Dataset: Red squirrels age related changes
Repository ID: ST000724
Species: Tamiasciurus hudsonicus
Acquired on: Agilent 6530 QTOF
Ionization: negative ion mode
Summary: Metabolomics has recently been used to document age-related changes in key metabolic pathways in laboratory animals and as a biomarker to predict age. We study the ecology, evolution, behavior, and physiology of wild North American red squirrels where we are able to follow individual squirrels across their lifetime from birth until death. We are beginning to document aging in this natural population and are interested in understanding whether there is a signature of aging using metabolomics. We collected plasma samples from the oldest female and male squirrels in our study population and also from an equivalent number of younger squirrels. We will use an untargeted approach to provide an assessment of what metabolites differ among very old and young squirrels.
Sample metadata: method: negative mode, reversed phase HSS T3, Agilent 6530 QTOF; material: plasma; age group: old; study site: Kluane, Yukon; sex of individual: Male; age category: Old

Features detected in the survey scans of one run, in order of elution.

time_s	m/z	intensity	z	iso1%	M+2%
1056	388.270	6.7e3	1	30	-
1057	239.165	2.9e3	-	-	-
1057	672.300	2.3e3	-	-	-
1057	345.178	6.9e3	1	17	30
1057	412.088	6.3e3	1	37	71
1057	413.172	2.2e3	-	-	-
1058	376.111	2.5e3	1	37	38
1058	423.195	2.4e3	-	-	-
1058	441.209	1.9e3	1	26	-
1058	671.292	4.2e3	-	-	-
1059	470.232	1.9e3	-	-	-
1059	415.214	3.5e3	1	29	-
1059	264.982	1.8e3	-	-	-
1060	541.337	1.9e3	1	34	-
1061	469.226	6.3e3	-	-	-
1061	463.233	3.8e3	1	32	-
1062	259.191	6.1e3	1	13	-
1062	287.612	1.9e3	-	-	-
1062	509.252	1.7e3	-	-	-
1063	201.148	1.7e3	-	-	-
1063	498.289	6.1e3	1	35	12
1063	255.822	2.9e3	-	-	-
1064	563.248	2.4e3	1	38	16
1065	265.851	1.7e3	-	-	-
1065	461.241	1.8e3	1	30	-
1065	102.956	1.6e3	-	-	-
1067	207.837	4.1e3	-	-	-
1067	309.171	3.8e3	-	-	-
1067	417.212	3.7e3	-	-	-
1067	491.230	8.8e3	1	26	-
1067	205.839	4.4e3	-	-	-
1067	492.231	2.8e3	-	-	-
1067	215.869	2.2e3	-	-	-
1067	219.849	1.7e3	-	-	-
1068	257.819	2.6e3	-	-	-
1068	269.839	1.7e3	-	-	-
1068	163.897	2.0e3	-	-	-
1068	331.193	1.8e3	1	27	-
1069	351.215	2.7e3	-	-	-
1069	344.156	1.9e3	-	-	-
1070	293.176	5.6e3	1	26	-
1070	243.159	4.6e3	1	14	-
1070	525.270	1.0e4	1	31	17
1070	265.144	3.6e3	-	-	-
1070	335.220	1.8e3	1	21	-
1070	279.867	1.6e3	-	-	-
1071	493.245	5.6e3	1	35	-
1071	491.299	7.3e3	1	31	-
1072	514.284	4.6e3	1	34	-
1072	653.354	5.7e3	1	34	13
1072	288.619	3.8e3	-	-	-
1073	590.319	3.2e3	1	36	13
1073	221.946	2.5e3	-	-	-
1074	329.233	3.4e3	1	19	-
1074	363.202	2.5e3	1	26	32
1074	413.217	2.4e3	-	-	-
1074	257.176	1.7e3	-	-	-
1075	415.231	2.8e3	1	21	-
1076	164.926	1.8e3	-	-	-
1076	559.219	6.0e3	1	33	-
1077	511.260	4.9e3	-	-	-
1077	233.121	1.0e4	1	16	5
1077	403.247	2.7e3	1	28	-
1078	627.375	5.4e3	1	42	12
1078	342.211	2.6e3	1	33	-
1080	527.286	7.1e3	-	-	-
1082	541.336	1.1e4	1	31	-
1082	528.289	2.3e3	-	-	-
1082	531.310	2.1e3	1	41	39
1083	461.240	2.9e3	1	28	-
1084	350.104	3.2e3	1	24	-
1086	525.343	2.6e3	-	-	-
1086	215.165	2.0e3	-	-	-
1087	673.307	8.0e3	1	36	14
1087	564.338	5.2e3	1	37	-
1087	255.821	1.7e3	-	-	-
1087	327.217	9.9e3	1	23	-
1088	243.160	6.2e3	1	20	-
1088	655.299	3.1e3	-	-	-
1088	349.200	2.9e3	1	34	-
1088	295.165	1.9e3	1	16	-
1089	325.168	2.2e3	-	-	-
1089	293.155	1.8e3	-	-	-
1090	497.277	5.0e3	-	-	-
1090	513.271	3.2e3	-	-	-
1091	344.154	3.5e3	-	-	-
1091	265.852	1.6e3	-	-	-
1092	496.274	1.1e4	-	-	-
1092	329.233	3.7e3	1	17	-
1093	201.149	4.0e3	-	-	-
1093	511.286	3.4e3	-	-	-
1094	495.260	3.2e3	-	-	-
1094	635.344	1.8e3	1	37	-
1094	331.192	4.4e3	1	31	-
1095	259.095	4.7e3	1	14	-
1095	191.107	3.8e3	-	-	-
1095	310.007	1.8e3	-	-	-
1095	289.121	1.8e3	-	-	-
1095	483.294	2.2e3	1	30	-
1096	491.229	2.8e3	1	28	-
1096	397.188	8.3e3	1	24	-
1096	493.244	4.7e3	1	29	-
1096	361.190	2.1e3	1	24	-
1096	315.217	1.9e3	-	-	-
1097	285.127	5.7e3	1	19	-
1097	345.158	4.2e3	-	-	-
1097	340.106	3.1e3	-	-	-
1097	281.138	2.7e3	-	-	-
1098	255.160	3.8e3	1	19	-
1098	265.146	1.8e3	-	-	-
1098	712.298	2.9e3	-	-	-
1098	164.926	1.8e3	-	-	-
1099	257.176	4.4e3	1	25	-
1099	419.232	2.4e3	1	23	-
1100	637.359	6.1e3	1	36	17
1100	511.258	5.4e3	1	31	-
1101	417.214	5.4e3	-	-	-
1101	253.181	3.8e3	1	17	-
1101	327.216	3.3e3	1	27	-
1101	651.339	4.6e3	1	39	24
1102	134.892	2.4e3	-	-	-
1102	333.200	2.0e3	1	21	-
1102	541.338	7.1e3	1	36	8
1102	531.307	2.6e3	1	33	46
1102	694.278	1.6e3	-	-	-
1103	325.202	8.3e3	1	18	-
1104	693.281	4.0e3	-	-	-
1104	509.273	3.4e3	-	-	-
1105	655.300	2.7e3	-	-	-
1105	373.257	1.9e3	-	-	-
1105	660.168	4.7e3	1	42	12
1105	641.355	2.4e3	1	52	21
1105	628.314	2.0e3	1	51	-
1105	479.263	1.6e3	1	30	-
1106	285.206	4.7e3	-	-	-
1107	344.655	8.7e3	-	-	-
1107	471.241	3.4e3	1	31	-
1107	655.294	2.6e3	-	-	-
1107	242.946	1.7e3	-	-	-
1108	265.851	1.6e3	-	-	-
1109	443.228	2.7e3	1	22	-
1109	132.868	1.8e3	-	-	-
1109	501.268	1.7e3	1	35	-
1109	361.190	3.0e3	1	28	14
1109	267.160	2.4e3	-	-	-
1110	313.238	3.2e3	1	20	-
1111	627.375	6.1e3	1	39	-
1111	345.171	2.9e3	-	-	-
1111	492.232	2.1e3	-	-	-
1111	213.149	2.0e3	-	-	-
1112	495.259	2.3e3	-	-	-
1112	712.277	1.7e3	-	-	-
1112	653.283	2.2e3	-	-	-
1113	491.228	6.9e3	-	-	-
1113	402.286	4.9e3	1	24	-
1113	561.235	3.4e3	1	36	-
1113	573.247	2.8e3	-	-	-
1114	300.200	4.2e3	-	-	-
1114	289.113	2.5e3	-	-	-
1114	650.261	4.8e3	1	39	-
1114	257.819	3.9e3	1	10	43
1114	197.807	2.7e3	-	-	-
1115	160.842	6.1e3	1	11	99
1115	255.822	4.5e3	-	-	-
1115	207.836	4.0e3	-	-	-
1115	459.202	2.1e3	-	-	-
1115	640.230	2.1e3	-	-	-
1115	195.813	1.9e3	-	-	-
1115	572.243	8.5e3	-	-	-
1115	644.243	3.9e3	1	53	30
1115	614.210	2.4e3	1	39	26
1115	164.836	2.0e3	-	-	-
1115	459.206	1.9e3	-	-	-
1116	205.839	4.2e3	-	-	-
1116	584.274	3.8e3	1	30	-
1116	313.205	3.4e3	1	23	-
1116	229.179	1.7e3	-	-	-
1117	201.889	2.0e3	-	-	-
1117	574.241	3.9e3	-	-	-
1117	219.847	2.3e3	-	-	-
1117	333.202	1.8e3	-	-	-
1118	637.359	3.8e3	1	37	-
1118	215.869	2.7e3	-	-	-
1119	331.247	2.1e3	1	29	-
1119	651.336	6.9e3	-	-	-
1119	471.244	1.8e3	1	40	-
1120	340.030	2.4e3	-	-	-
1120	265.853	1.8e3	-	-	-
1120	233.861	1.7e3	-	-	-
1121	283.153	3.0e3	1	17	-
1121	239.165	2.2e3	1	19	-
1121	342.028	1.7e3	-	-	-
1122	313.236	3.5e3	1	18	-
1122	287.092	2.1e3	-	-	-
1122	217.865	1.7e3	-	-	-
1122	279.866	1.7e3	-	-	-
1123	253.180	2.3e3	1	19	-
1123	496.241	2.1e3	-	-	-
1123	285.206	2.1e3	1	22	-
1123	564.237	1.9e3	-	-	-
1124	419.229	7.1e3	1	25	8
1125	712.298	2.0e3	-	-	-
1125	475.282	1.8e3	1	36	-
1125	173.926	1.8e3	-	-	-
1125	541.338	6.5e3	1	29	9
1125	345.187	6.3e3	1	22	-
1125	509.251	1.8e3	-	-	-
1126	468.275	7.3e3	-	-	-
1126	504.253	4.7e3	1	41	42
1126	469.265	3.0e3	-	-	-
1126	628.316	1.7e3	-	-	-
1126	321.078	6.0e3	1	22	-
1126	531.307	1.9e3	1	43	-
1126	569.280	1.8e3	1	36	-
1128	513.272	5.1e3	-	-	-
1128	695.292	2.2e3	-	-	-
1129	499.290	3.7e3	-	-	-
1129	495.261	3.2e3	-	-	-
1130	239.165	3.6e3	1	16	-
1131	475.287	2.6e3	1	26	-
1131	327.217	9.3e3	1	20	-
1131	511.256	1.9e3	1	40	-
1131	407.276	1.7e3	-	-	-
1132	343.247	1.9e3	-	-	-
1132	493.310	1.7e3	-	-	-
1132	345.162	2.4e3	-	-	-
1132	351.217	1.9e3	1	33	-
1132	407.280	1.9e3	-	-	-
1132	409.185	1.8e3	-	-	-
1133	163.897	2.3e3	-	-	-
1134	525.272	3.0e3	-	-	-
1134	242.949	1.6e3	-	-	-
1136	635.343	3.3e3	-	-	-
1136	119.908	1.8e3	-	-	-
1136	213.149	7.1e3	1	13	-
1136	134.865	1.8e3	-	-	-
1137	290.119	1.7e3	-	-	-
1137	395.208	2.4e3	1	26	-
1139	646.341	3.6e3	1	40	11
1139	331.246	3.4e3	1	19	-
1139	637.353	1.9e3	-	-	-
1139	255.160	6.9e3	1	17	-
1139	636.323	2.1e3	-	-	-
1140	211.169	4.1e3	1	14	-
1140	651.339	1.8e3	1	48	-
1140	164.926	1.8e3	-	-	-
1141	475.283	2.4e3	-	-	-
1141	491.230	2.2e3	-	-	-
1141	315.216	3.4e3	1	23	-
1141	266.104	2.1e3	-	-	-
1142	417.229	2.1e3	1	33	-
1142	639.372	4.1e3	1	43	-
1142	201.149	2.3e3	-	-	-
1142	289.122	2.0e3	-	-	-
1142	345.161	1.6e3	-	-	-
1144	351.250	2.9e3	-	-	-
1144	609.347	2.9e3	1	40	-
1144	531.310	9.9e3	1	34	41
1144	627.287	3.5e3	1	58	20
1145	241.181	5.3e3	1	20	-
1145	326.215	2.0e3	-	-	-
1145	313.237	1.7e3	-	-	-
1145	481.207	6.8e3	1	24	-
1145	471.178	2.6e3	1	30	40
1146	331.249	2.5e3	-	-	-
1147	134.893	2.6e3	-	-	-
1147	399.203	7.2e3	1	25	8
1148	411.205	2.0e3	1	35	-
1148	495.259	4.7e3	-	-	-
1149	628.313	5.6e3	1	45	12
1149	336.657	1.7e3	2	38	-
1149	493.245	9.0e3	1	28	-
1149	477.251	3.1e3	1	34	-
1150	509.275	3.9e3	1	30	-
1151	625.358	2.6e3	1	45	-
1151	463.195	3.6e3	1	31	-
1152	335.222	4.8e3	-	-	-
1152	452.301	2.6e3	1	29	-
1152	387.285	1.8e3	1	35	-
1152	610.267	6.7e3	1	37	-
1155	313.237	4.6e3	1	22	-
1155	679.293	2.4e3	-	-	-
1155	479.265	2.3e3	1	34	-
1156	351.215	3.2e3	-	-	-
1156	411.204	1.7e3	-	-	-
1156	429.170	1.6e3	1	36	-
1157	439.196	3.0e3	1	26	-
1157	333.207	2.8e3	1	24	-
1157	180.973	2.7e3	-	-	-
1157	443.228	2.2e3	-	-	-
1157	407.185	1.8e3	1	29	89
1158	239.068	2.4e3	1	25	-
1158	287.222	1.9e3	-	-	-
1159	527.287	2.1e3	1	29	-
1160	331.246	2.2e3	1	25	-
1160	279.158	1.8e3	-	-	-
1161	335.223	5.3e3	1	20	-
1161	445.245	5.0e3	1	30	-
1162	269.175	1.9e3	-	-	-
1163	452.279	5.7e3	1	26	40
1163	474.259	3.1e3	-	-	-
1164	484.289	4.8e3	1	34	-
1164	516.229	2.1e3	1	37	21
1164	541.167	1.6e3	-	-	-
1164	433.246	1.8e3	1	29	-
1165	477.251	2.7e3	-	-	-
1165	134.892	2.6e3	-	-	-
1165	469.244	2.4e3	1	30	-
1165	433.242	1.7e3	1	31	-
1165	465.322	2.5e3	-	-	-
1166	471.243	9.7e3	1	33	-
1166	505.197	3.1e3	1	46	-
1166	241.180	5.0e3	1	16	-
1167	551.322	6.9e3	1	29	10
1167	315.197	3.2e3	1	25	-
1167	175.023	3.1e3	-	-	-
1167	221.946	2.6e3	-	-	-
1167	541.293	2.1e3	-	-	-
1168	409.168	1.9e3	1	25	-
1169	215.164	2.4e3	-	-	-
1171	102.956	1.7e3	-	-	-
1171	395.208	5.6e3	1	26	-
1171	242.948	1.7e3	-	-	-
1172	627.373	3.6e3	-	-	-
1172	630.326	2.6e3	1	39	-
1173	625.359	5.7e3	1	33	-
1173	708.302	3.3e3	1	45	17
1174	556.326	7.2e3	1	28	-
1175	335.221	2.3e3	1	20	-
1175	205.840	1.7e3	-	-	-
1176	637.360	7.0e3	1	35	13
1176	525.271	3.3e3	-	-	-
1176	297.207	1.9e3	1	25	-
1176	498.288	2.5e3	1	33	-
1177	215.165	1.2e4	1	15	-
1177	315.253	4.5e3	1	20	-
1177	406.193	3.9e3	2	44	-
1177	521.240	3.8e3	1	32	-
1177	301.202	2.0e3	-	-	-
1177	813.391	2.4e3	1	45	-
1177	771.416	1.7e3	-	-	-
1178	580.325	1.9e3	1	30	-
1178	509.275	3.1e3	1	43	-
1180	658.317	2.2e3	1	31	-
1180	347.206	6.0e3	1	19	-
1180	995.659	2.9e3	1	77	59
1181	333.206	2.4e3	-	-	-
1182	657.312	5.8e3	-	-	-
1183	313.237	3.7e3	-	-	-
1183	379.211	2.9e3	1	21	-
1183	241.181	3.1e3	-	-	-
1184	604.326	1.8e3	1	40	-
1185	627.372	1.9e3	1	36	-
1185	242.947	1.8e3	-	-	-
1186	384.216	2.1e3	1	40	-
1186	637.359	4.5e3	1	50	-
1186	383.209	2.9e3	-	-	-
1187	523.326	4.5e3	1	42	-
1187	479.258	3.1e3	-	-	-
1187	315.246	1.7e3	-	-	-
1187	243.196	8.2e3	1	17	-
1187	507.260	3.9e3	1	35	-
1188	287.222	8.4e3	1	20	5
1188	315.199	2.0e3	-	-	-
1188	609.363	1.9e3	1	49	-
1188	479.190	3.7e3	1	27	-
1190	497.277	3.4e3	1	38	-
1190	313.238	4.8e3	1	24	-
1190	233.154	4.2e3	1	20	-
1190	497.282	3.3e3	1	40	-
1190	341.230	1.6e3	-	-	-
1191	463.197	3.0e3	1	39	-
1191	307.154	2.6e3	1	17	-
1192	351.088	9.1e3	1	26	-
1192	305.138	3.3e3	-	-	-
1192	371.208	6.4e3	1	26	-
1192	281.175	2.8e3	-	-	-
1193	604.329	1.8e3	1	46	25
1194	493.250	2.1e3	-	-	-
1194	639.376	4.0e3	1	44	20
1195	495.261	7.1e3	-	-	-
1195	527.287	2.8e3	1	29	-
1195	205.840	1.9e3	-	-	-
1196	287.612	2.0e3	-	-	-
1196	267.196	2.8e3	1	19	-
1197	283.191	1.6e3	-	-	-
1197	359.208	3.2e3	1	28	-
1197	183.139	2.4e3	-	-	-
1197	131.945	1.9e3	-	-	-
1197	327.217	1.8e3	1	26	-
1198	277.180	7.5e3	1	24	5
1198	229.180	1.7e3	-	-	-
1199	271.191	2.7e3	-	-	-
1199	110.977	1.6e3	-	-	-
1199	483.242	6.7e3	-	-	-
1200	663.484	2.1e3	1	47	-
1200	405.168	3.6e3	1	23	-
1200	624.262	2.0e3	-	-	-
1201	695.421	3.6e3	1	39	-
1201	651.483	3.4e3	1	47	14
